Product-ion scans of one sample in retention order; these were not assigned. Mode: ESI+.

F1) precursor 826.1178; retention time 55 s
622.0292:100, 188.0709:28, 205.0975:15, 623.0300:15, 203.0527:4, 189.0744:3

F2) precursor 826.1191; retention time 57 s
622.0288:100, 188.0704:25, 623.0320:17, 205.0971:15, 203.0533:6, 189.0726:4

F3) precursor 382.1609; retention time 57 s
188.0701:100, 179.0683:34, 146.0604:23, 205.0992:16, 203.0523:9, 382.1602:8, 161.0610:7, 254.1033:6, 133.0658:5, 132.0830:5, 144.0809:5, 173.1285:5, 180.0723:4, 159.0871:4, 346.1434:4, 105.0697:4, 364.1499:4, 115.0536:4, 189.0703:3, 178.0853:3, 116.0673:3

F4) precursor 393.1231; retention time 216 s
205.0386:100, 187.0276:55, 169.0175:32, 136.0766:27, 299.0771:17, 151.0069:15, 259.0840:11, 206.0404:7, 281.0690:6, 95.0489:6, 223.0475:6, 235.1440:5, 188.0334:4, 175.0821:4, 303.0568:4, 260.9943:4, 263.0562:4, 149.0615:3, 188.0705:3, 191.0715:3, 147.0738:3, 70.0657:3

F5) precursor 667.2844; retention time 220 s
622.0295:100, 159.0910:28, 230.1133:20, 623.0365:15, 132.0823:9, 130.0646:9, 160.0960:6, 110.0715:6, 187.1441:5, 170.0600:5, 216.1123:5, 231.1158:4, 187.0910:4, 244.1078:4, 285.0927:4, 664.3607:3

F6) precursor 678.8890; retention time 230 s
340.1617:100, 551.3670:40, 226.1188:22, 523.3737:19, 552.3689:16, 243.1101:15, 323.1360:14, 341.1654:13, 467.2639:12, 339.2058:10, 226.0813:8, 198.1238:7, 355.2449:7, 509.3136:6, 388.7446:6, 524.3831:6, 356.2306:5, 181.0980:5, 227.1207:5, 342.1724:5, 70.0651:4, 120.0824:4

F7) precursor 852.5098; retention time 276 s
852.5120:100, 354.1780:7, 226.1177:7, 101.0727:6, 207.0611:5, 482.2390:4, 268.0855:4, 849.2764:3, 355.1773:3, 177.0567:3, 120.0816:3, 724.3790:2, 86.0973:2, 257.1236:2, 239.1143:2

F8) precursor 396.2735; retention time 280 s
396.2731:100, 379.2493:6, 175.0740:5, 187.0242:4

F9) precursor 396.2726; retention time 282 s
396.2718:100, 394.2557:6, 303.1143:5, 344.2598:5

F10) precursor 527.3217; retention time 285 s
527.3210:100, 347.2599:22, 203.0528:8, 348.2562:4, 369.2001:3

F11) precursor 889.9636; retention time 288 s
889.9633:100, 608.8282:76, 226.1187:45, 354.1774:41, 609.3284:28, 609.8297:18, 562.2812:18, 887.3981:14, 120.0795:13, 598.3118:12, 198.1237:11, 337.1525:11, 217.1339:11, 207.0645:9, 233.1299:9, 579.2939:9, 355.1798:9, 268.0857:8, 374.2049:8, 824.4158:8, 832.9299:8, 245.1266:8

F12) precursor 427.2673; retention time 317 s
427.2672:100, 425.2529:12

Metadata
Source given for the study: food metagenome
Mass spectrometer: maXis
Study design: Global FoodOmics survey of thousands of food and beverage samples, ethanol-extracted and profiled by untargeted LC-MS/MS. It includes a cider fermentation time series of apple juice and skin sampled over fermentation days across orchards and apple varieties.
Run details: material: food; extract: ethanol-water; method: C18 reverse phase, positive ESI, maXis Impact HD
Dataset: GFOP - Food - Plate1-26;28
Accession: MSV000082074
